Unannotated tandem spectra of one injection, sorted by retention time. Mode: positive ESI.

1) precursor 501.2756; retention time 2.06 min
- 116.071 (1.000)
- 302.157 (1.000)
- 338.132 (1.000)
- 368.044 (1.000)
- 226.961 (0.877)
- 324.229 (0.857)
- 415.827 (0.857)
- 197.223 (0.837)
- 388.953 (0.837)
- 441.284 (0.796)

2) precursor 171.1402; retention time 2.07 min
- 169.049 (1.000)
- 141.056 (0.552)
- 151.022 (0.517)
- 99.079 (0.506)
- 132.002 (0.402)
- 154.967 (0.333)
- 150.013 (0.276)
- 151.039 (0.264)
- 140.957 (0.253)

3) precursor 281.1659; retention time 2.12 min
- 123.056 (1.000)
- 113.131 (0.948)
- 251.122 (0.879)
- 209.033 (0.845)
- 251.080 (0.759)
- 250.053 (0.741)
- 203.067 (0.707)
- 221.038 (0.638)
- 92.877 (0.621)
- 223.092 (0.621)

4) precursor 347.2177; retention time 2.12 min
- 185.080 (1.000)
- 153.056 (0.400)
- 188.069 (0.278)
- 186.084 (0.263)
- 148.145 (0.249)
- 305.038 (0.234)
- 305.079 (0.224)
- 307.249 (0.224)
- 214.121 (0.219)
- 270.124 (0.215)

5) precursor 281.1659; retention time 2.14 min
- 223.061 (1.000)
- 247.255 (0.912)
- 163.152 (0.868)
- 260.972 (0.868)
- 224.910 (0.824)
- 253.140 (0.779)
- 214.048 (0.750)
- 193.040 (0.706)
- 80.054 (0.603)
- 153.051 (0.603)

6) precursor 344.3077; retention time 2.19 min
- 185.080 (1.000)
- 327.206 (0.412)
- 305.129 (0.290)
- 327.245 (0.276)
- 330.764 (0.232)
- 136.038 (0.197)
- 250.060 (0.193)
- 153.050 (0.189)
- 125.060 (0.184)
- 276.943 (0.180)

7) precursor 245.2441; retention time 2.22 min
- 153.102 (1.000)
- 128.075 (0.948)
- 120.079 (0.789)
- 183.103 (0.789)
- 163.984 (0.754)
- 225.199 (0.684)
- 189.020 (0.614)
- 211.063 (0.597)
- 223.956 (0.579)
- 170.081 (0.561)

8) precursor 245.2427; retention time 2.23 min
- 171.122 (1.000)
- 114.948 (0.931)
- 136.951 (0.914)
- 227.955 (0.896)
- 231.989 (0.896)
- 243.229 (0.845)
- 200.010 (0.810)
- 225.113 (0.741)
- 195.038 (0.707)
- 204.026 (0.672)

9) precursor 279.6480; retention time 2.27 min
- 223.052 (1.000)
- 259.064 (0.931)
- 125.066 (0.627)
- 245.082 (0.569)
- 268.064 (0.559)
- 259.146 (0.539)
- 195.815 (0.510)
- 153.021 (0.461)
- 221.080 (0.461)
- 157.084 (0.451)

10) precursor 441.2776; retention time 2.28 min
- 269.004 (1.000)
- 301.062 (0.948)
- 168.943 (0.914)
- 394.331 (0.914)
- 423.105 (0.776)
- 382.202 (0.741)
- 376.652 (0.724)
- 266.049 (0.690)
- 312.031 (0.690)
- 157.089 (0.672)

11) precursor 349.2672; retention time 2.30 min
- 185.081 (1.000)
- 304.080 (0.756)
- 283.129 (0.711)
- 201.807 (0.667)
- 166.796 (0.645)
- 144.949 (0.633)
- 244.942 (0.611)
- 269.977 (0.589)
- 259.056 (0.578)
- 132.100 (0.567)

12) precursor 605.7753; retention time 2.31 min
- 548.501 (1.000)
- 184.025 (0.931)
- 603.199 (0.896)
- 376.088 (0.879)
- 185.077 (0.862)
- 604.177 (0.862)
- 451.495 (0.845)
- 261.118 (0.827)
- 201.011 (0.793)
- 227.110 (0.793)

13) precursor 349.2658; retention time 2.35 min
- 185.079 (1.000)
- 253.086 (0.410)
- 259.098 (0.353)
- 268.071 (0.295)
- 340.871 (0.274)
- 155.068 (0.268)
- 167.084 (0.268)
- 181.065 (0.268)
- 317.106 (0.268)
- 154.096 (0.263)

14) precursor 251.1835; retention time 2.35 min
- 151.070 (1.000)
- 154.069 (0.925)
- 227.952 (0.774)
- 145.047 (0.755)
- 232.080 (0.755)
- 249.110 (0.755)
- 91.120 (0.736)
- 177.069 (0.736)
- 233.072 (0.660)

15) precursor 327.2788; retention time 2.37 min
- 285.280 (1.000)
- 286.278 (0.671)
- 137.035 (0.393)
- 289.171 (0.364)
- 242.974 (0.350)
- 297.849 (0.350)
- 241.145 (0.329)
- 291.096 (0.329)
- 151.034 (0.314)
- 239.024 (0.314)

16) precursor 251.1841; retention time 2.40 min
- 157.107 (1.000)
- 217.104 (0.959)
- 232.028 (0.939)
- 249.148 (0.877)
- 235.100 (0.816)
- 236.998 (0.776)
- 190.083 (0.735)
- 193.992 (0.735)
- 209.045 (0.735)
- 249.098 (0.735)

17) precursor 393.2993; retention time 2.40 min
- 384.219 (1.000)
- 355.052 (0.737)
- 306.110 (0.710)
- 288.042 (0.658)
- 202.928 (0.645)
- 294.972 (0.619)
- 213.155 (0.579)
- 167.071 (0.566)
- 366.195 (0.553)
- 149.013 (0.540)

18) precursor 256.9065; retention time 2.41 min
- 167.146 (1.000)
- 229.128 (0.966)
- 251.298 (0.914)
- 236.062 (0.862)
- 115.038 (0.828)
- 212.094 (0.828)
- 255.129 (0.810)
- 137.058 (0.776)
- 209.082 (0.776)
- 123.113 (0.707)

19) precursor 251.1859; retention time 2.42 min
- 109.026 (1.000)
- 208.950 (0.857)
- 182.157 (0.841)
- 239.012 (0.841)
- 207.832 (0.825)
- 229.071 (0.762)
- 99.123 (0.730)
- 116.943 (0.730)
- 162.018 (0.698)
- 189.126 (0.698)

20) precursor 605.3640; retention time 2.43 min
- 542.581 (1.000)
- 267.095 (0.892)
- 233.069 (0.769)
- 170.210 (0.754)
- 305.988 (0.723)
- 343.097 (0.708)
- 291.092 (0.677)
- 343.024 (0.616)
- 527.088 (0.616)
- 407.246 (0.585)

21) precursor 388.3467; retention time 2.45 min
- 371.224 (1.000)
- 207.138 (0.215)
- 95.086 (0.164)
- 372.232 (0.152)
- 327.195 (0.146)
- 123.078 (0.140)
- 258.103 (0.140)
- 167.102 (0.137)
- 189.135 (0.134)
- 324.892 (0.134)

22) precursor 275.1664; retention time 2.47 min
- 202.083 (1.000)
- 159.092 (0.384)
- 115.884 (0.226)
- 108.967 (0.219)
- 258.087 (0.215)
- 98.060 (0.201)
- 119.070 (0.201)
- 273.102 (0.201)
- 168.086 (0.194)
- 137.057 (0.190)

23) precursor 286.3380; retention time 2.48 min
- 131.107 (1.000)
- 240.025 (0.884)
- 241.120 (0.753)
- 158.058 (0.724)
- 213.106 (0.710)
- 229.122 (0.710)
- 280.840 (0.710)
- 244.074 (0.695)
- 267.163 (0.695)
- 211.092 (0.681)

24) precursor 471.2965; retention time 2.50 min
- 469.165 (1.000)
- 395.463 (0.900)
- 402.445 (0.800)
- 427.076 (0.771)
- 459.512 (0.686)
- 193.068 (0.643)
- 229.089 (0.586)
- 353.079 (0.557)
- 338.758 (0.543)
- 390.182 (0.543)

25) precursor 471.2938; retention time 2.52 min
- 468.246 (1.000)
- 468.201 (0.779)
- 469.384 (0.701)
- 172.064 (0.597)
- 221.044 (0.597)
- 110.071 (0.584)
- 181.049 (0.584)
- 358.209 (0.584)
- 469.243 (0.571)
- 317.064 (0.546)

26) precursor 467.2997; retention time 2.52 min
- 274.983 (1.000)
- 408.081 (0.909)
- 248.878 (0.890)
- 465.145 (0.872)
- 120.081 (0.836)
- 392.225 (0.836)
- 303.026 (0.818)
- 371.679 (0.818)
- 159.085 (0.800)
- 294.087 (0.800)

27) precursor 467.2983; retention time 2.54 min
- 420.225 (1.000)
- 448.132 (0.843)
- 151.041 (0.757)
- 449.818 (0.743)
- 301.100 (0.714)
- 200.870 (0.671)
- 402.825 (0.657)
- 266.965 (0.629)
- 464.118 (0.629)
- 465.173 (0.614)

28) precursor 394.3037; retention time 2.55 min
- 327.127 (1.000)
- 215.095 (0.931)
- 181.057 (0.880)
- 372.109 (0.880)
- 321.993 (0.811)
- 375.201 (0.793)
- 337.197 (0.776)
- 151.039 (0.741)
- 225.262 (0.724)
- 357.035 (0.690)

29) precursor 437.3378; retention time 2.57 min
- 285.276 (1.000)
- 315.168 (0.947)
- 231.014 (0.928)
- 389.110 (0.928)
- 390.120 (0.892)
- 300.152 (0.821)
- 248.982 (0.803)
- 341.066 (0.786)
- 249.969 (0.750)
- 264.086 (0.714)

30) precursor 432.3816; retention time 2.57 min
- 415.253 (1.000)
- 177.938 (0.789)
- 416.160 (0.718)
- 178.115 (0.704)
- 105.065 (0.690)
- 301.715 (0.676)
- 265.160 (0.662)
- 338.151 (0.662)
- 290.231 (0.648)
- 133.090 (0.634)

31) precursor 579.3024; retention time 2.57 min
- 489.150 (1.000)
- 367.151 (0.862)
- 151.083 (0.827)
- 140.066 (0.793)
- 252.081 (0.793)
- 384.048 (0.793)
- 577.176 (0.793)
- 255.161 (0.758)
- 392.221 (0.758)
- 502.240 (0.758)

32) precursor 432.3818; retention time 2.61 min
- 415.252 (1.000)
- 416.248 (0.557)
- 424.223 (0.311)
- 250.085 (0.302)
- 384.715 (0.292)
- 365.689 (0.283)
- 344.041 (0.269)
- 133.095 (0.241)
- 410.146 (0.231)
- 388.122 (0.222)

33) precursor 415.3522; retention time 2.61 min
- 133.086 (1.000)
- 238.099 (0.453)
- 137.058 (0.345)
- 205.102 (0.338)
- 413.271 (0.338)
- 151.080 (0.324)
- 328.203 (0.317)
- 342.213 (0.317)
- 373.061 (0.309)
- 177.111 (0.295)

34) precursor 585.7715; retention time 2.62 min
- 227.126 (1.000)
- 537.614 (0.747)
- 311.146 (0.721)
- 245.138 (0.671)
- 496.580 (0.658)
- 576.937 (0.646)
- 245.063 (0.608)
- 501.585 (0.608)
- 466.208 (0.582)
- 492.244 (0.582)

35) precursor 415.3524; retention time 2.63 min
- 327.202 (1.000)
- 399.171 (0.785)
- 221.148 (0.671)
- 133.082 (0.633)
- 290.163 (0.621)
- 232.052 (0.595)
- 413.262 (0.595)
- 321.165 (0.583)
- 270.124 (0.570)
- 296.042 (0.557)

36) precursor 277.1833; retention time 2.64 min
- 166.088 (1.000)
- 117.057 (0.306)
- 120.079 (0.306)
- 159.962 (0.300)
- 244.086 (0.288)
- 240.136 (0.282)
- 175.023 (0.276)
- 235.084 (0.259)
- 209.039 (0.247)
- 164.984 (0.235)

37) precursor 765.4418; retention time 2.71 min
- 529.109 (1.000)
- 181.993 (0.965)
- 506.096 (0.914)
- 612.102 (0.914)
- 523.668 (0.896)
- 590.460 (0.879)
- 224.982 (0.845)
- 273.115 (0.811)
- 377.993 (0.811)
- 601.188 (0.793)

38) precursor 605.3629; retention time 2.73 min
- 603.207 (1.000)
- 489.661 (0.589)
- 602.717 (0.578)
- 494.091 (0.566)
- 488.666 (0.556)
- 602.536 (0.533)
- 428.397 (0.511)
- 473.107 (0.511)
- 602.194 (0.511)
- 179.119 (0.500)

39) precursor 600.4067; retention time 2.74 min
- 249.112 (1.000)
- 267.124 (0.500)
- 268.120 (0.344)
- 257.144 (0.307)
- 175.076 (0.254)
- 250.119 (0.238)
- 266.124 (0.213)
- 269.130 (0.209)
- 592.667 (0.209)
- 161.098 (0.205)

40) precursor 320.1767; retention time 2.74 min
- 205.094 (1.000)
- 311.098 (1.000)
- 277.028 (0.983)
- 135.095 (0.946)
- 202.031 (0.929)
- 228.168 (0.929)
- 226.947 (0.875)
- 306.099 (0.875)
- 258.116 (0.858)
- 318.219 (0.858)

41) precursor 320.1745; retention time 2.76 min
- 318.179 (1.000)
- 301.670 (0.805)
- 243.052 (0.764)
- 311.102 (0.764)
- 253.039 (0.708)
- 125.071 (0.680)
- 153.051 (0.667)
- 223.004 (0.653)
- 188.132 (0.639)
- 225.193 (0.625)

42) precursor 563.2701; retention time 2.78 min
- 365.087 (1.000)
- 563.264 (0.461)
- 208.013 (0.430)
- 221.127 (0.430)
- 201.101 (0.422)
- 355.198 (0.406)
- 191.066 (0.398)
- 324.135 (0.398)
- 175.075 (0.391)
- 473.163 (0.375)

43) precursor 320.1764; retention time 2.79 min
- 253.070 (1.000)
- 223.049 (0.826)
- 299.052 (0.798)
- 318.183 (0.798)
- 187.080 (0.769)
- 176.030 (0.739)
- 234.904 (0.739)
- 312.126 (0.739)
- 248.000 (0.725)
- 225.116 (0.696)

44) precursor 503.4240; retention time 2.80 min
- 177.111 (1.000)
- 251.156 (0.582)
- 176.104 (0.561)
- 405.809 (0.531)
- 247.133 (0.521)
- 133.087 (0.510)
- 247.089 (0.500)
- 415.263 (0.449)
- 424.313 (0.449)
- 309.188 (0.439)

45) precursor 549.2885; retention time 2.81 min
- 142.055 (1.000)
- 448.928 (0.962)
- 503.083 (0.924)
- 507.978 (0.906)
- 227.033 (0.887)
- 341.937 (0.830)
- 291.116 (0.811)
- 474.155 (0.792)
- 197.922 (0.773)
- 337.069 (0.773)

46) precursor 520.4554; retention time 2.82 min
- 503.308 (1.000)
- 504.309 (0.466)
- 267.176 (0.219)
- 457.719 (0.219)
- 219.103 (0.215)
- 259.156 (0.206)
- 237.111 (0.202)
- 187.044 (0.194)
- 353.222 (0.194)
- 381.456 (0.194)

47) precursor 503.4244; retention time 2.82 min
- 177.113 (1.000)
- 415.272 (0.697)
- 265.163 (0.615)
- 266.959 (0.551)
- 208.099 (0.532)
- 251.099 (0.496)
- 265.076 (0.477)
- 353.225 (0.449)
- 222.143 (0.431)
- 120.075 (0.404)

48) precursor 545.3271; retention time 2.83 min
- 468.574 (1.000)
- 182.066 (0.873)
- 129.049 (0.809)
- 241.148 (0.809)
- 344.115 (0.778)
- 402.083 (0.746)
- 201.124 (0.730)
- 97.867 (0.714)
- 221.062 (0.714)
- 373.881 (0.698)

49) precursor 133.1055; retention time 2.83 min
- 133.105 (1.000)
- 115.095 (0.810)
- 114.967 (0.690)
- 75.946 (0.586)
- 113.963 (0.155)

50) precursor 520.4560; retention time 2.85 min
- 504.310 (1.000)
- 177.111 (0.865)
- 503.305 (0.820)
- 477.667 (0.663)
- 311.944 (0.641)
- 155.909 (0.629)
- 295.064 (0.607)
- 281.111 (0.595)
- 343.120 (0.562)
- 387.131 (0.551)

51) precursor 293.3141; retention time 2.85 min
- 160.132 (1.000)
- 291.120 (0.173)
- 161.132 (0.139)
- 273.227 (0.136)
- 143.103 (0.131)
- 235.094 (0.131)
- 233.118 (0.123)
- 246.114 (0.118)
- 199.018 (0.115)
- 158.116 (0.108)

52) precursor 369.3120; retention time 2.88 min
- 367.178 (1.000)
- 349.068 (0.600)
- 130.064 (0.578)
- 129.049 (0.567)
- 316.756 (0.556)
- 367.220 (0.556)
- 181.055 (0.544)
- 221.047 (0.544)
- 123.116 (0.511)
- 261.049 (0.511)

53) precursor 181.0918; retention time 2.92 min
- 141.979 (1.000)
- 122.124 (0.873)
- 125.960 (0.734)
- 97.965 (0.709)
- 85.925 (0.696)
- 141.955 (0.696)
- 125.059 (0.658)
- 161.082 (0.620)
- 152.045 (0.570)
- 138.033 (0.532)

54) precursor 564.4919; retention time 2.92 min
- 547.325 (1.000)
- 265.167 (0.656)
- 505.132 (0.524)
- 548.329 (0.438)
- 549.377 (0.422)
- 492.305 (0.414)
- 159.053 (0.406)
- 332.122 (0.359)
- 172.105 (0.352)
- 371.234 (0.352)

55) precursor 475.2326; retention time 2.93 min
- 441.192 (1.000)
- 153.060 (0.931)
- 181.046 (0.931)
- 413.262 (0.931)
- 120.081 (0.879)
- 473.199 (0.862)
- 394.099 (0.845)
- 156.083 (0.827)
- 209.085 (0.810)
- 137.058 (0.793)

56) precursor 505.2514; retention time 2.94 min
- 191.144 (1.000)
- 209.153 (0.972)
- 133.109 (0.438)
- 265.148 (0.424)
- 292.078 (0.390)
- 453.226 (0.383)
- 327.331 (0.370)
- 447.117 (0.363)
- 224.152 (0.349)
- 260.111 (0.349)

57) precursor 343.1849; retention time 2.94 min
- 181.050 (1.000)
- 327.198 (0.242)
- 213.158 (0.170)
- 198.062 (0.160)
- 199.059 (0.160)
- 79.877 (0.154)
- 182.056 (0.154)
- 325.157 (0.150)
- 140.044 (0.147)
- 165.025 (0.147)

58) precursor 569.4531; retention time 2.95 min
- 323.153 (1.000)
- 451.114 (0.884)
- 343.104 (0.800)
- 267.153 (0.784)
- 327.126 (0.784)
- 519.500 (0.784)
- 161.059 (0.767)
- 267.127 (0.767)
- 382.038 (0.767)
- 526.526 (0.767)

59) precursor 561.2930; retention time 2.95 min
- 557.287 (1.000)
- 428.121 (0.916)
- 331.043 (0.750)
- 451.000 (0.700)
- 421.151 (0.683)
- 505.156 (0.683)
- 415.255 (0.667)
- 422.949 (0.650)
- 501.692 (0.633)
- 203.098 (0.617)

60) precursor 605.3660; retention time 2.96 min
- 602.276 (1.000)
- 553.259 (0.931)
- 602.877 (0.914)
- 101.080 (0.897)
- 574.697 (0.845)
- 403.152 (0.828)
- 341.095 (0.810)
- 181.076 (0.793)
- 188.989 (0.793)
- 581.136 (0.793)

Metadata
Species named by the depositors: Homo sapiens
Acquired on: maXis
Dataset: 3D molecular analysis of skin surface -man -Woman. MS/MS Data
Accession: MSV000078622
